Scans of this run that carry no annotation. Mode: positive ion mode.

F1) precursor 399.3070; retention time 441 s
m/z            intensidad (%)
119.085        7
149.039        7
163.064        8
167.032        8
185.121        6
187.130        9
189.098        9
242.088        7
272.159        8
321.235        19
328.976        6
333.170        7
343.154        8
344.849        6
353.204        7
357.220        9
376.213        9
399.306        100

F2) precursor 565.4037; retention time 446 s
m/z            intensidad (%)
125.057        6
156.092        6
217.195        5
218.021        5
227.169        7
275.198        5
282.154        6
288.915        7
317.095        6
355.303        7
394.032        6
405.156        5
436.222        5
437.237        6
516.844        6
533.220        6
544.076        5
565.405        100

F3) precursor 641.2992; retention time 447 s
m/z            intensidad (%)
168.110        9
282.099        10
282.209        10
300.199        8
321.250        9
437.208        8
472.329        10
493.263        8
549.274        8
556.247        11
560.371        8
580.268        10
600.316        12
608.267        8
623.386        9
638.826        8
639.288        25
641.295        100

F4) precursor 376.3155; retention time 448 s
m/z            intensidad (%)
107.095        8
133.086        5
168.035        5
168.133        5
175.052        7
187.109        6
193.063        5
248.205        5
254.872        7
269.225        6
289.085        7
289.177        8
335.245        5
346.204        7
374.170        6
374.251        6
374.295        6
376.318        100

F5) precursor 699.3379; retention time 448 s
m/z            intensidad (%)
107.088        8
157.101        8
200.952        8
229.087        10
277.170        8
309.134        10
335.219        8
345.196        16
348.284        55
349.292        9
350.301        8
355.276        11
369.294        13
371.906        11
375.261        8
376.318        15
453.255        8
699.344        100

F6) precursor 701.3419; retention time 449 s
m/z            intensidad (%)
204.100        5
226.952        8
345.201        6
345.234        7
348.287        60
348.363        6
349.163        5
349.293        28
355.283        13
369.294        6
376.319        6
409.237        5
430.905        6
556.749        6
698.447        6
699.241        5
699.345        100
701.341        95

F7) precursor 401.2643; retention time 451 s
m/z            intensidad (%)
160.084        8
167.007        7
195.113        7
200.053        7
205.156        8
245.117        9
247.141        8
259.158        7
261.959        8
273.103        7
321.236        7
343.185        7
344.148        7
359.238        7
359.876        8
399.217        12
399.305        21
401.266        100

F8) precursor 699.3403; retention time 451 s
m/z            intensidad (%)
275.896        6
336.332        7
345.201        7
347.279        6
348.285        35
349.285        12
355.283        16
363.893        7
369.297        7
370.231        6
370.304        6
376.319        12
399.245        6
409.289        6
411.220        7
422.055        6
424.888        6
699.345        100

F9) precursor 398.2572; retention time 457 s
m/z            intensidad (%)
133.096        39
165.160        44
168.115        47
192.064        36
192.185        39
255.143        36
264.132        37
279.271        39
301.144        36
324.118        55
345.165        48
367.090        40
371.078        39
379.282        59
381.689        39
391.275        47
396.200        36
398.257        100

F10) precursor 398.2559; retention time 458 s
m/z            intensidad (%)
129.065        72
149.093        76
149.135        72
171.117        81
186.136        86
210.900        57
213.007        76
237.048        57
269.095        56
287.204        56
317.246        56
320.284        100
322.036        67
339.071        61
339.244        62
341.300        68
353.101        61
375.227        72

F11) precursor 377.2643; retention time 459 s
m/z            intensidad (%)
117.066        13
129.067        13
156.137        9
159.123        9
177.108        9
186.135        8
199.072        11
203.175        8
205.053        9
240.910        8
269.223        11
287.235        8
302.112        9
327.225        10
346.100        9
360.276        8
361.276        11
377.265        100

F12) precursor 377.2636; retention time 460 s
m/z            intensidad (%)
145.941        10
152.149        10
153.130        11
171.118        9
186.136        9
213.100        10
214.972        11
215.174        10
238.116        10
283.137        9
287.235        9
312.141        10
335.233        13
368.689        10
373.186        10
374.248        14
375.247        11
377.265        100

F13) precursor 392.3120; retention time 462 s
m/z            intensidad (%)
136.071        3
150.089        4
164.104        5
178.121        5
192.137        3
221.174        38
222.179        8
223.182        3
236.161        10
238.175        3
250.175        20
251.178        3
276.191        3
290.206        6
347.311        3
374.301        24
375.306        5
392.312        100

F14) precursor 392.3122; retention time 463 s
m/z            intensidad (%)
150.087        5
164.103        3
178.120        5
192.136        4
220.166        8
221.175        44
222.180        9
236.160        8
237.166        4
238.173        3
250.177        13
251.182        3
262.175        3
264.190        2
290.209        3
374.302        21
375.305        5
392.314        100

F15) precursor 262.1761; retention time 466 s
m/z            intensidad (%)
128.951        7
152.948        9
178.036        8
178.124        8
182.088        9
183.032        10
193.083        7
198.024        7
199.115        11
199.137        9
204.888        6
207.025        9
222.900        8
225.152        9
227.143        8
235.773        8
259.277        7
262.177        100

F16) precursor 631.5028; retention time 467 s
m/z            intensidad (%)
190.231        5
223.135        5
232.982        5
262.177        100
263.124        14
263.182        12
280.181        5
291.185        6
319.220        6
323.148        6
352.193        6
392.314        21
393.318        14
394.314        13
418.266        7
469.109        6
479.194        5
575.422        5

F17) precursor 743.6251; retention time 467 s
m/z            intensidad (%)
251.134        10
323.162        10
336.324        19
355.277        10
369.298        19
370.305        13
371.293        16
374.302        100
375.253        10
375.299        36
376.314        31
377.328        22
383.056        10
392.315        26
443.288        14
445.291        10
623.397        10
663.444        10

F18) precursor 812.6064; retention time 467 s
m/z            intensidad (%)
221.131        3
222.128        4
243.111        8
262.179        6
263.183        2
310.229        3
336.887        3
360.878        3
390.296        5
392.312        12
393.318        6
443.287        100
443.851        4
444.290        30
445.297        4
509.711        3
548.679        2
809.519        3

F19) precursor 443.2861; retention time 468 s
m/z            intensidad (%)
134.076        3
205.190        2
221.126        18
222.130        6
225.117        3
243.112        7
297.203        2
310.235        3
311.134        2
353.202        2
361.214        2
377.264        2
400.356        2
411.354        2
441.291        3
441.334        3
441.765        3
443.288        100

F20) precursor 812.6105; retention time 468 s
m/z            intensidad (%)
131.044        3
243.113        8
244.119        3
262.177        9
310.232        3
311.231        2
374.296        6
391.193        3
392.309        18
393.318        7
426.229        3
442.255        3
443.288        100
444.289        27
445.290        3
483.320        2
484.270        3
702.742        3

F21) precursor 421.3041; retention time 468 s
m/z            intensidad (%)
106.088        7
132.063        23
177.105        7
221.127        100
222.131        15
223.138        7
227.201        15
239.139        32
240.140        18
255.248        6
260.130        7
267.195        6
281.134        8
288.253        49
289.255        9
341.183        6
388.258        7
421.306        36

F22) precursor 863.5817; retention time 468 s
m/z            intensidad (%)
107.970        4
125.096        4
163.108        4
168.105        4
179.108        4
226.947        4
243.110        8
244.112        4
262.118        4
274.147        4
443.181        4
443.288        100
444.289        30
445.293        12
446.297        4
447.298        4
467.545        4
537.279        4

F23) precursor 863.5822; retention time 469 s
m/z            intensidad (%)
219.192        3
221.126        9
256.965        3
310.237        3
311.192        3
388.968        3
441.434        4
443.079        4
443.286        100
444.294        19
445.295        12
446.290        3
516.261        3
536.775        3
662.736        3
703.411        3
789.206        3
816.398        4

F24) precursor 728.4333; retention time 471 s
m/z            intensidad (%)
147.082        10
181.137        10
212.153        9
226.180        10
265.206        9
302.247        9
311.258        15
361.255        9
374.298        100
375.307        36
376.311        10
394.324        9
397.222        10
434.253        10
459.099        11
593.318        9
600.349        9
606.765        9

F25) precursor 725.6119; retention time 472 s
m/z            intensidad (%)
111.042        8
129.071        7
147.037        7
187.106        7
195.093        8
205.090        8
253.175        8
281.067        8
333.170        7
369.313        8
374.300        100
375.300        40
377.245        7
392.311        17
440.272        7
527.335        8
573.183        7
659.388        9

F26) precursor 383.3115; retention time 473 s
m/z            intensidad (%)
152.001        4
165.060        4
200.140        3
212.049        3
235.133        3
246.108        3
273.033        3
320.098        3
340.256        4
345.692        3
346.281        3
357.888        3
362.428        3
369.353        3
371.177        4
381.163        3
381.221        3
383.311        100

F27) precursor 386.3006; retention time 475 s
m/z            intensidad (%)
153.016        2
186.147        6
187.054        3
250.172        2
254.284        2
270.240        2
275.109        2
282.072        2
288.249        2
347.245        2
352.322        2
367.256        2
369.158        2
370.157        2
383.311        17
384.255        2
384.315        25
386.301        100

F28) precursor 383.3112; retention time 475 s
m/z            intensidad (%)
109.098        3
116.060        3
123.087        3
142.116        3
153.014        3
173.128        3
195.090        4
204.147        3
227.109        3
235.124        3
237.134        3
263.178        3
271.020        3
289.265        3
339.261        3
341.152        3
351.191        3
383.312        100

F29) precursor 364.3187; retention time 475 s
m/z            intensidad (%)
121.096        8
125.093        16
135.113        8
142.121        12
143.088        8
158.961        7
165.091        8
226.949        7
243.132        7
246.065        8
279.104        6
286.303        8
289.105        8
297.171        11
322.311        16
362.235        12
362.333        7
364.321        100

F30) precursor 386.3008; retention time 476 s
m/z            intensidad (%)
48.034         2
133.101        3
187.153        2
229.097        3
244.124        3
297.230        2
325.183        3
327.171        3
332.216        3
339.233        2
347.235        3
359.182        3
378.205        3
383.312        44
383.368        3
384.264        3
384.316        37
386.301        100

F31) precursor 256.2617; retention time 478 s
m/z            intensidad (%)
97.104         5
176.102        4
186.124        4
198.915        4
205.113        5
222.208        4
256.262        100

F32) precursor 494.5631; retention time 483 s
m/z            intensidad (%)
165.114        16
207.113        9
226.947        14
229.096        8
231.144        8
269.108        9
288.924        13
300.350        9
351.263        8
355.284        10
358.145        8
361.212        9
363.184        8
370.867        9
448.268        10
454.213        10
492.543        8
494.565        100

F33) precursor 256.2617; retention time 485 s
m/z            intensidad (%)
105.067        7
130.125        5
135.115        8
144.993        8
155.172        8
163.029        7
164.984        6
178.983        5
207.053        6
213.114        5
214.020        8
236.130        7
237.141        6
239.938        7
256.264        100

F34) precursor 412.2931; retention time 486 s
m/z            intensidad (%)
161.050        4
165.099        4
211.065        4
214.106        4
238.098        4
249.132        4
276.938        3
344.218        5
358.755        4
370.221        4
370.885        5
376.317        100
377.318        20
379.320        4
393.302        4
398.288        4
410.290        5
412.294        25

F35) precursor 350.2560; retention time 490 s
m/z            intensidad (%)
95.089         7
99.064         5
121.035        7
131.003        8
161.133        6
185.989        7
193.158        5
212.201        5
239.234        9
240.154        5
249.146        13
296.198        6
299.169        6
313.208        12
313.271        10
331.216        12
335.293        5
350.256        100

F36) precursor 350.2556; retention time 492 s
m/z            intensidad (%)
112.026        9
117.065        8
123.120        9
161.100        9
171.083        8
188.145        8
196.162        8
223.049        13
239.232        8
240.156        10
272.287        9
295.195        22
299.120        12
308.109        8
313.271        12
335.295        13
336.298        9
350.256        100

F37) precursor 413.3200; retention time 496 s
m/z            intensidad (%)
137.133        7
139.149        7
141.070        6
219.831        7
235.173        7
278.899        6
305.265        6
349.050        7
352.270        7
352.872        6
366.182        7
376.322        22
378.311        7
380.713        7
385.145        8
393.279        9
394.332        7
413.324        100

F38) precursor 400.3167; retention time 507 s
m/z            intensidad (%)
143.001        4
162.042        4
223.093        3
232.137        3
259.129        3
272.181        4
281.254        3
293.229        3
313.184        6
324.021        3
345.227        3
348.236        4
361.246        6
377.226        4
381.310        3
397.295        7
398.326        6
400.317        100

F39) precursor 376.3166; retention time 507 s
m/z            intensidad (%)
121.101        3
156.136        6
206.203        3
227.103        3
227.163        3
242.194        3
243.071        4
267.146        4
277.001        3
303.994        5
312.165        4
322.305        6
323.309        5
325.183        4
337.260        3
374.171        3
374.300        6
376.318        100

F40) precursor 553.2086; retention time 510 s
m/z            intensidad (%)
98.030         3
158.970        4
288.917        4
302.050        4
302.247        4
326.311        3
337.256        6
347.861        4
354.883        4
377.218        3
382.876        4
398.911        4
454.306        4
477.256        4
503.407        4
503.867        4
546.902        4
553.209        100

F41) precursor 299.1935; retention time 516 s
m/z            intensidad (%)
169.887        5
189.159        6
195.135        5
214.913        5
219.221        6
220.206        4
233.896        6
238.226        5
240.243        5
241.119        5
241.187        9
255.222        4
257.254        5
266.092        5
288.696        5
294.193        4
297.240        5
299.196        100

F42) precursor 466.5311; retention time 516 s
m/z            intensidad (%)
135.057        6
226.956        7
237.232        6
242.286        10
253.099        12
279.035        7
299.023        5
324.128        6
351.139        7
352.232        8
359.237        5
377.206        6
393.857        5
404.215        5
423.128        6
459.120        6
464.282        5
466.533        100

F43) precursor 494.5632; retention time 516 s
m/z            intensidad (%)
159.098        7
205.081        8
270.320        8
271.312        8
288.926        7
296.194        8
315.171        6
336.992        6
354.309        8
425.131        6
432.277        7
438.794        7
450.090        8
451.235        7
453.322        7
460.303        7
492.432        9
494.565        100

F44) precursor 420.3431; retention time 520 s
m/z            intensidad (%)
123.063        9
140.067        9
146.984        10
206.157        9
249.199        17
264.192        13
271.185        9
278.213        12
290.209        60
291.209        23
297.182        12
378.696        9
382.186        9
402.332        21
406.210        9
418.220        10
418.335        13
420.346        100

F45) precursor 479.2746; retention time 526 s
m/z            intensidad (%)
135.053        9
173.128        6
211.097        9
279.003        7
331.212        6
355.242        7
367.282        10
401.250        6
420.230        6
429.325        9
430.807        9
435.302        11
445.181        7
454.235        8
476.340        8
477.308        7
479.274        100

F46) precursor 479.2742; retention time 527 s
m/z            intensidad (%)
168.061        5
258.909        5
288.917        5
297.210        5
322.859        6
337.173        5
340.867        5
347.028        5
395.297        9
399.226        5
420.219        5
422.257        7
430.923        4
434.903        5
435.289        5
438.317        6
476.378        6
479.276        100

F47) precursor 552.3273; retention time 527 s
m/z            intensidad (%)
166.073        9
179.140        7
187.062        7
190.141        9
235.135        6
244.103        7
252.202        7
260.089        7
293.148        8
301.218        7
339.281        6
355.267        7
405.278        7
419.283        12
426.189        12
429.734        8
439.268        8
552.329        100

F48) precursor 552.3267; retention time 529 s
m/z            intensidad (%)
172.043        5
225.066        6
236.134        5
237.113        5
332.141        6
385.288        7
397.681        6
401.269        7
405.494        6
419.282        5
426.069        5
426.194        6
442.293        5
485.095        5
507.373        6
549.369        6
550.363        11
552.331        100

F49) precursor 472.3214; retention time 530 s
m/z            intensidad (%)
101.955        26
168.069        24
221.126        93
222.129        17
271.189        20
277.180        24
341.116        22
345.194        19
351.166        19
384.928        22
392.856        19
405.843        23
425.835        19
453.052        25
463.359        17
469.254        27
470.343        23
472.323        100

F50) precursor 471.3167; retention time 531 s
m/z            intensidad (%)
184.118        3
199.126        3
221.127        21
221.165        3
222.133        7
226.133        3
242.916        3
243.111        3
244.114        3
303.148        4
330.850        3
338.271        6
345.242        4
411.282        3
418.347        3
468.538        6
469.529        4
471.318        100

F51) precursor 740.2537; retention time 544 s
m/z            intensidad (%)
158.957        7
211.016        8
226.952        13
292.925        7
308.900        7
313.181        7
430.924        9
498.219        8
500.958        7
542.210        53
543.214        8
544.228        9
675.375        8
687.287        8
704.281        49
705.281        34
706.263        11
740.257        100

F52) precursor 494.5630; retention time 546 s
m/z            intensidad (%)
123.081        2
226.951        11
239.063        3
242.276        4
287.963        3
288.917        3
288.944        4
290.926        3
362.850        2
362.926        3
380.007        2
410.213        2
424.909        3
431.166        3
459.292        3
477.413        3
492.541        5
494.565        100

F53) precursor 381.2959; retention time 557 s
m/z            intensidad (%)
109.101        17
145.943        6
149.061        4
158.963        6
231.153        6
239.233        6
249.153        6
252.836        6
261.264        4
293.130        5
339.199        4
340.183        4
363.320        4
367.242        6
368.292        6
377.841        6
379.254        4
381.297        100

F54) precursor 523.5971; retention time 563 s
m/z            intensidad (%)
173.072        27
224.027        22
254.888        28
270.315        22
309.193        22
340.909        21
457.280        22
457.331        25
485.359        77
487.366        25
493.316        25
510.384        22
517.921        22
520.379        22
520.587        28
521.573        21
523.599        100

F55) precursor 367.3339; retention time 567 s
m/z            intensidad (%)
121.101        9
131.084        16
132.087        8
133.100        13
143.088        9
145.101        17
147.116        12
157.101        17
159.113        16
161.137        9
173.132        9
199.144        9
213.162        6
219.208        8
241.193        8
261.255        9
365.313        7
367.335        100

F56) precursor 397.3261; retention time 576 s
m/z            intensidad (%)
161.128        7
171.111        4
197.063        6
218.111        5
263.120        5
269.182        7
286.296        4
316.183        4
379.242        4
382.984        5
394.363        7
395.111        5
395.350        5
397.328        100

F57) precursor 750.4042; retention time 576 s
m/z            intensidad (%)
173.130        5
279.121        4
282.999        5
283.890        4
387.206        5
543.811        5
693.366        5
694.354        10
695.335        6
709.140        5
709.379        100
709.822        5
710.381        55
711.378        91
712.383        17
713.379        7
746.854        5
750.397        8

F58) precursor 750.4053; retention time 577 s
m/z            intensidad (%)
210.134        5
277.136        5
356.290        5
442.848        5
466.542        4
474.850        4
550.263        5
653.323        6
653.396        4
693.348        6
695.338        6
709.378        100
710.384        46
711.380        51
712.383        14
713.388        5
728.757        4
750.411        11

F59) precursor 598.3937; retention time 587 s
m/z            intensidad (%)
97.102         10
131.088        8
226.952        13
240.135        7
331.180        7
353.261        7
362.930        8
377.215        9
392.868        7
430.918        9
439.292        8
499.361        7
551.937        8
587.917        8
595.290        8
595.388        8
595.939        9
598.395        100

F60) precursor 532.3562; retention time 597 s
m/z            intensidad (%)
130.134        8
169.185        7
175.031        7
194.082        7
232.122        10
254.148        8
362.931        16
382.801        7
392.287        9
461.790        8
521.361        12
521.869        15
522.356        8
529.420        7
529.880        9
530.380        12
530.534        7
532.358        100

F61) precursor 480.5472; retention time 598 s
m/z            intensidad (%)
132.074        6
179.182        5
256.299        12
264.128        5
316.183        4
329.247        5
350.088        5
356.388        6
396.743        6
397.302        4
398.235        4
403.211        5
441.304        4
446.281        4
477.356        4
478.531        4
478.666        4
480.548        100

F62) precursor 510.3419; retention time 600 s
m/z            intensidad (%)
193.083        10
233.236        10
268.028        9
290.811        9
307.282        10
330.245        21
352.801        10
372.163        9
415.254        9
466.035        9
489.799        11
499.351        10
500.352        10
507.797        11
508.318        16
508.581        100
508.695        10
510.343        70

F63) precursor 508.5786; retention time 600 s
m/z            intensidad (%)
125.131        9
144.078        14
165.035        10
184.886        8
222.187        9
256.269        9
329.255        7
357.858        10
369.832        9
416.228        9
441.191        10
444.878        8
446.239        8
473.480        8
505.329        9
506.341        9
506.560        9
508.579        100

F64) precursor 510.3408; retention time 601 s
m/z            intensidad (%)
94.964         10
133.121        9
206.927        9
215.121        8
226.955        9
232.131        9
256.267        7
256.301        8
270.281        9
287.156        9
304.893        11
306.898        11
327.945        11
363.794        7
411.475        9
490.540        9
508.586        100
510.348        32

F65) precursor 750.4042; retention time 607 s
m/z            intensidad (%)
150.137        1
158.963        2
226.950        3
263.191        1
362.922        1
631.423        1
653.309        1
655.301        1
693.349        3
695.357        2
709.378        100
709.526        1
709.708        1
710.382        36
711.378        59
712.379        14
713.378        5
750.401        5

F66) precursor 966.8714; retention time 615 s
m/z            intensidad (%)
389.219        12
409.285        10
414.274        10
486.826        11
493.565        10
494.563        100
494.675        9
495.299        39
495.567        83
496.303        24
496.572        15
635.932        13
642.727        12
690.804        10
806.849        12
844.184        10
865.764        9
866.666        11

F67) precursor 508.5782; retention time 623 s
m/z            intensidad (%)
158.961        9
226.960        8
230.937        11
238.241        8
242.285        7
256.307        8
283.182        8
306.896        13
322.263        11
361.333        6
441.299        7
442.152        7
471.782        7
476.798        7
492.546        7
505.345        7
506.541        8
508.577        100

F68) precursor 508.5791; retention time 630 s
m/z            intensidad (%)
133.089        6
170.092        7
175.951        6
239.250        7
271.263        6
284.299        8
296.335        6
308.948        6
330.248        6
340.366        7
371.169        6
394.342        6
413.783        6
424.803        6
447.905        7
467.350        6
506.566        11
508.580        100

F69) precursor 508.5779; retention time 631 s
m/z            intensidad (%)
166.092        8
226.951        13
238.906        5
303.920        8
306.893        5
308.843        6
338.342        5
371.169        6
373.220        6
426.807        6
439.136        5
451.789        6
463.125        6
492.516        5
492.551        6
506.471        6
506.564        9
508.581        100

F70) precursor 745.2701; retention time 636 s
m/z            intensidad (%)
226.947        10
247.131        4
268.957        4
336.864        3
362.921        3
394.363        4
505.239        4
560.775        3
590.326        3
648.733        4
653.317        6
673.218        4
693.349        11
694.353        3
709.380        100
709.564        4
710.388        5
745.268        28

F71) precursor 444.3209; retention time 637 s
m/z            intensidad (%)
106.047        6
107.966        7
167.110        7
168.952        6
173.130        7
216.911        6
226.949        13
242.915        6
243.942        16
306.890        6
324.332        6
326.296        6
332.807        9
352.827        7
380.818        6
396.235        6
418.008        7
444.324        100

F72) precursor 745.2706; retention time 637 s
m/z            intensidad (%)
158.958        4
166.064        4
226.955        8
227.950        4
286.980        4
289.142        4
320.868        4
336.925        4
362.931        8
420.854        4
442.864        4
444.873        3
503.241        5
505.481        4
566.896        5
709.378        100
710.370        5
745.268        20

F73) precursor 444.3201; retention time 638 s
m/z            intensidad (%)
162.937        9
218.024        7
223.968        8
226.939        8
227.950        8
242.924        13
262.904        7
306.892        7
327.146        7
332.819        7
370.246        7
375.975        9
384.271        6
401.359        8
441.311        5
442.296        5
444.323        100

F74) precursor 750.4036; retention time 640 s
m/z            intensidad (%)
226.948        2
306.236        2
362.766        2
498.888        1
628.713        2
653.325        2
693.348        6
694.350        3
695.347        3
709.379        100
710.382        47
710.455        2
711.380        50
712.377        19
713.382        5
714.391        2
746.853        3
750.407        8

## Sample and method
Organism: Cyanobacteria
Mass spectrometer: maXis
Preparation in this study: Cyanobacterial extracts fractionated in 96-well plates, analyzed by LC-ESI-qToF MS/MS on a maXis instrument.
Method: LC-ESI-qToF MS/MS, maXis
Dataset: Cyanobacteria
